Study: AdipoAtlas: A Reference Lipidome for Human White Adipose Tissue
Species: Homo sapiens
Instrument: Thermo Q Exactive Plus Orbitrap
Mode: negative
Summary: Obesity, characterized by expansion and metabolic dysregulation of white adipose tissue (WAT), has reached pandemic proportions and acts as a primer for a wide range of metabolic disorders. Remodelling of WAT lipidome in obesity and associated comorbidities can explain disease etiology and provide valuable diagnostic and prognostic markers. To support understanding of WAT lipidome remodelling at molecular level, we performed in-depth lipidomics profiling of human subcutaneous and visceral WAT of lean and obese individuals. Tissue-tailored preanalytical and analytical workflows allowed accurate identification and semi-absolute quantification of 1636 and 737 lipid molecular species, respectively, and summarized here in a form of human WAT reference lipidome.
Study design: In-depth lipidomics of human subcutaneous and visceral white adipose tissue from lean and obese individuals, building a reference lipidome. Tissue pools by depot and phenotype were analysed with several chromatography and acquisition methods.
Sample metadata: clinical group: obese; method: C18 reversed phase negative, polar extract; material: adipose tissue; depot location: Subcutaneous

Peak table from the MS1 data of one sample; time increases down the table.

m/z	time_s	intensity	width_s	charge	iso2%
674.755	1658	6.7e4	7	-	-
830.701	1658	5.5e4	7	-	-
588.796	1658	5.1e4	8	-	-
530.821	1658	4.7e4	6	-	-
802.714	1658	4.5e4	8	-	-
150.954	1658	4.0e4	10	-	-
663.802	1658	3.8e4	6	-	-
201.865	1658	3.8e4	15	-	-
442.861	1658	3.1e4	9	-	-
206.834	1659	9.8e5	6	-	-
208.832	1659	9.2e5	21	-	-
226.918	1659	2.9e5	26	-	-
110.943	1659	2.7e5	5	-	-
174.953	1659	1.7e5	4	-	-
544.797	1659	1.5e5	8	-	-
199.866	1659	1.2e5	13	-	-
118.966	1659	8.3e4	15	-	-
700.744	1659	6.5e4	9	-	-
318.852	1659	3.7e4	15	-	-
660.779	1659	3.4e4	6	-	-
166.841	1659	2.2e5	21	-	-
153.878	1659	1.9e5	16	-	-
155.877	1659	1.8e5	16	-	-
157.875	1659	4.7e4	13	-	-
175.031	1659	4.4e4	15	-	-
332.876	1660	1.7e5	11	-	-
197.868	1660	1.3e5	15	-	-
254.819	1660	1.1e5	15	-	-
212.827	1660	7.8e4	20	-	-
482.827	1660	7.4e4	11	-	-
420.796	1660	3.9e4	13	-	-
132.966	1660	3.7e4	26	-	-
488.783	1660	3.2e4	14	-	-
218.861	1661	6.8e5	2	-	-
175.959	1661	5.9e5	6	-	-
252.822	1661	2.5e5	22	-	-
112.940	1661	1.9e5	7	1	-
458.838	1661	1.7e5	7	-	-
460.835	1661	1.0e5	9	1	63
526.826	1661	8.6e4	8	-	-
222.899	1661	6.6e4	13	-	-
616.743	1661	4.6e4	10	-	-
717.754	1661	3.9e4	6	-	-
566.766	1661	3.6e4	8	-	-
241.858	1661	3.4e4	12	-	-
568.763	1661	3.3e4	11	-	-
206.973	1661	7.1e5	54	-	-
328.880	1661	5.1e5	10	1	55
210.829	1661	3.0e5	18	-	-
250.824	1661	2.8e5	19	-	-
414.839	1661	2.4e5	10	-	-
168.838	1661	1.4e5	18	-	-
525.826	1661	1.4e5	15	-	-
655.784	1661	9.9e4	9	1	49
436.808	1661	9.6e4	9	-	-
438.805	1661	8.3e4	8	-	-
528.822	1661	6.4e4	9	-	-
548.756	1661	5.5e4	10	-	-
589.795	1661	4.6e4	8	-	-
400.863	1661	4.0e4	11	-	-
284.891	1661	3.8e4	12	-	-
190.891	1661	3.4e4	11	-	-
376.835	1661	3.2e4	13	-	-
320.849	1661	3.1e4	16	-	-
100.905	1662	8.8e5	4	-	-
216.863	1662	7.8e5	5	-	-
166.839	1662	5.0e5	21	-	-
260.853	1662	2.0e5	15	-	-
396.868	1662	1.1e5	10	-	-
486.785	1662	6.3e4	18	-	-
440.803	1662	5.9e4	8	-	-
354.844	1662	5.0e4	8	-	-
330.838	1662	4.5e4	23	-	-
785.742	1662	4.0e4	8	-	-
464.795	1662	3.5e4	7	-	-
378.833	1662	3.1e4	12	-	-
154.923	1662	3.8e5	8	-	-
156.929	1662	2.3e5	9	1	76
200.919	1662	1.6e5	15	1	79
350.871	1662	1.6e5	32	-	-
114.939	1662	1.3e5	10	-	-
264.849	1662	4.7e4	13	-	-
463.795	1662	4.3e4	12	-	-
272.854	1662	3.9e4	24	-	-
695.724	1662	3.7e4	8	-	-
326.849	1662	3.1e4	9	-	-
218.861	1663	7.6e5	11	-	-
154.933	1663	4.0e5	12	-	-
238.893	1663	2.9e5	20	-	-
262.851	1663	1.6e5	15	-	-
418.798	1663	8.9e4	14	-	-
126.867	1663	7.3e4	15	-	-
587.797	1663	6.9e4	10	-	-
123.902	1663	5.0e4	21	-	-
352.847	1663	4.7e4	7	-	-
266.910	1663	4.1e4	29	-	-
763.711	1663	3.1e4	9	-	-
282.883	1663	3.9e5	18	-	-
284.881	1663	1.8e5	16	-	-
240.892	1663	1.5e5	17	-	-
527.824	1663	8.5e4	10	-	-
374.837	1663	3.5e4	12	-	-
198.922	1664	2.8e5	14	-	-
132.879	1664	2.6e5	17	-	-
329.879	1664	1.4e5	17	-	-
457.839	1664	8.5e4	12	-	-
595.812	1664	5.6e4	12	-	-
398.865	1664	5.1e4	10	-	-
459.837	1664	3.7e4	10	-	-
162.895	1664	3.6e4	3	-	-
334.837	1664	3.5e4	13	-	-
146.901	1664	3.2e4	8	-	-
549.793	1664	6.4e4	9	-	-
550.791	1664	4.8e4	15	-	-
324.852	1664	4.0e4	11	-	-
220.859	1665	1.9e5	14	-	-
225.822	1665	1.1e5	25	-	-
127.924	1665	9.3e4	39	-	-
565.766	1665	5.0e4	10	-	-
454.809	1665	4.5e4	12	-	-
553.788	1665	4.2e4	8	-	-
567.764	1665	3.7e4	10	-	-
152.925	1665	9.9e5	31	1	-
125.926	1665	2.0e5	39	-	-
202.798	1665	1.2e5	30	-	-
435.808	1665	7.5e4	15	-	-
130.967	1665	6.5e4	27	-	-
327.881	1666	3.0e5	18	-	-
395.868	1666	2.1e5	27	-	-
156.930	1666	1.6e5	7	-	-
397.866	1666	1.3e5	17	-	-
223.824	1666	1.2e5	26	-	-
503.796	1666	1.1e5	13	-	-
189.863	1666	6.9e4	13	-	-
437.806	1666	6.8e4	13	-	-
635.752	1666	5.9e4	9	-	-
551.790	1666	5.2e4	11	-	-
548.793	1666	5.1e4	13	-	-
105.936	1666	4.9e4	28	-	-
278.880	1666	4.0e4	37	-	-
188.868	1666	3.5e4	13	-	-
154.924	1667	4.4e5	25	-	-
158.978	1667	3.5e5	19	-	-
153.933	1667	1.6e5	32	-	-
505.793	1667	9.5e4	15	-	-
593.814	1667	8.6e4	21	-	-
352.869	1667	6.7e4	30	-	-
191.861	1667	6.4e4	17	-	-
633.753	1667	5.8e4	11	-	-
573.781	1667	3.7e4	10	-	-
373.838	1667	3.5e4	24	-	-
190.866	1667	3.4e4	13	-	-
186.906	1667	3.3e4	24	-	-
162.896	1667	3.3e4	30	-	-
288.840	1667	1.1e5	21	-	-
268.807	1667	3.3e4	17	-	-
283.891	1667	3.3e4	16	-	-
197.923	1668	1.3e5	31	-	-
155.931	1668	8.8e4	27	-	-
452.811	1668	6.4e4	13	-	-
174.960	1668	6.0e4	6	-	-
335.836	1668	5.4e4	16	-	-
227.820	1668	4.0e4	21	-	-
571.783	1668	3.4e4	21	-	-
146.876	1668	3.4e4	15	-	-
119.951	1668	3.3e4	20	-	-
290.838	1668	5.2e4	18	-	-
375.836	1668	3.8e4	23	-	-
199.921	1669	6.4e4	33	-	-
356.827	1669	6.1e4	31	-	-
161.884	1669	5.8e4	52	-	-
531.783	1669	4.1e4	20	-	-
333.837	1669	1.0e5	20	-	-
159.889	1669	9.2e4	33	-	-
178.921	1669	8.4e4	37	-	-
328.840	1669	5.2e4	26	-	-
169.916	1669	4.5e4	30	-	-
176.923	1670	1.6e5	48	-	-
222.911	1670	4.6e4	35	-	-
205.878	1670	5.1e4	29	-	-
161.888	1670	4.5e4	31	-	-
142.896	1671	3.1e5	5	-	-
203.879	1671	1.0e5	33	-	-
465.854	1671	5.5e4	34	-	-
112.940	1671	8.1e4	9	-	-
144.878	1671	3.3e4	13	-	-
463.856	1672	9.6e4	47	-	-
161.885	1672	9.2e4	60	-	-
257.785	1672	5.4e4	30	-	-
160.897	1673	7.4e4	27	-	-
266.809	1673	3.9e4	21	-	-
159.887	1674	2.5e5	61	-	-
401.825	1674	6.4e4	25	-	-
226.869	1676	6.7e4	42	-	-
259.783	1676	4.8e4	31	-	-
174.960	1676	3.4e4	6	-	-
220.913	1676	9.5e4	56	-	-
182.879	1676	3.5e4	37	-	-
261.780	1676	3.1e4	37	-	-
271.867	1677	3.6e4	30	-	-
441.825	1677	3.1e4	33	-	-
162.844	1678	9.3e5	7	-	-
469.812	1678	3.9e4	32	-	-
228.867	1678	3.1e4	13	-	-
403.823	1678	3.1e4	24	-	-
424.815	1680	3.9e4	38	-	-
100.904	1682	4.7e5	5	-	-
100.905	1683	6.7e5	10	-	-
194.927	1683	3.3e4	46	-	-
531.843	1684	3.6e4	50	-	-
193.851	1684	3.3e4	40	-	-
335.896	1684	6.0e4	71	-	-
265.910	1685	3.6e4	42	-	-
250.867	1685	3.2e4	36	-	-
163.882	1686	3.8e4	52	-	-
193.913	1687	3.5e4	40	-	-
288.900	1688	5.6e4	62	-	-
100.905	1689	6.1e5	3	-	-
164.842	1689	3.8e5	5	-	-
272.899	1689	4.8e4	71	-	-
294.857	1689	3.8e4	39	-	-
328.665	1690	9.8e4	58	-	-
339.854	1690	4.1e4	42	-	-
333.898	1692	1.4e5	62	-	-
216.909	1694	8.8e4	61	-	-
100.905	1695	5.3e5	7	-	-
134.866	1698	2.9e5	4	-	-
401.885	1698	5.9e4	66	-	-
108.935	1703	8.5e5	33	-	-
236.759	1705	3.5e5	89	-	-
202.798	1705	5.4e4	10	-	-
528.457	1705	3.2e4	36	-	-
356.888	1706	3.2e4	76	-	-
260.873	1707	3.1e4	61	-	-
530.455	1708	3.7e4	33	-	-
202.798	1710	4.4e4	7	-	-
238.757	1710	7.0e4	95	-	-
164.842	1713	9.3e4	9	-	-
202.798	1717	3.3e4	5	-	-
202.798	1718	3.4e4	8	-	-
202.799	1721	3.6e4	7	-	-
164.842	1722	7.6e4	11	-	-
167.837	1737	7.9e4	122	-	-
164.842	1740	4.6e4	12	-	-
164.842	1747	4.0e4	5	-	-
198.803	1750	9.7e4	26	-	-
164.842	1752	3.4e4	4	-	-
164.842	1764	3.1e4	22	-	-
169.833	1768	5.6e4	137	-	-
206.973	1772	9.2e5	75	-	-
198.803	1775	6.3e4	16	-	-
198.803	1789	4.9e4	5	-	-
206.973	1792	9.8e5	11	-	-
198.803	1793	4.9e4	5	-	-
198.803	1798	5.0e4	6	-	-
206.973	1799	9.9e5	7	-	-
198.803	1800	4.7e4	5	-	-
198.803	1805	4.6e4	4	-	-
198.803	1809	3.8e4	3	-	-
198.803	1814	3.9e4	8	-	-
198.803	1819	3.9e4	6	-	-
198.803	1824	3.8e4	5	-	-
198.803	1828	4.0e4	7	-	-
198.803	1832	3.4e4	5	-	-
152.978	1837	8.3e4	326	-	-
198.803	1838	3.7e4	3	-	-
198.803	1844	3.6e4	4	-	-
198.803	1850	3.4e4	9	-	-
198.803	1856	3.2e4	9	-	-
198.803	1873	3.3e4	7	-	-
198.803	1877	3.1e4	4	-	-
198.803	1893	3.4e4	5	-	-
134.865	1944	9.4e5	29	-	-
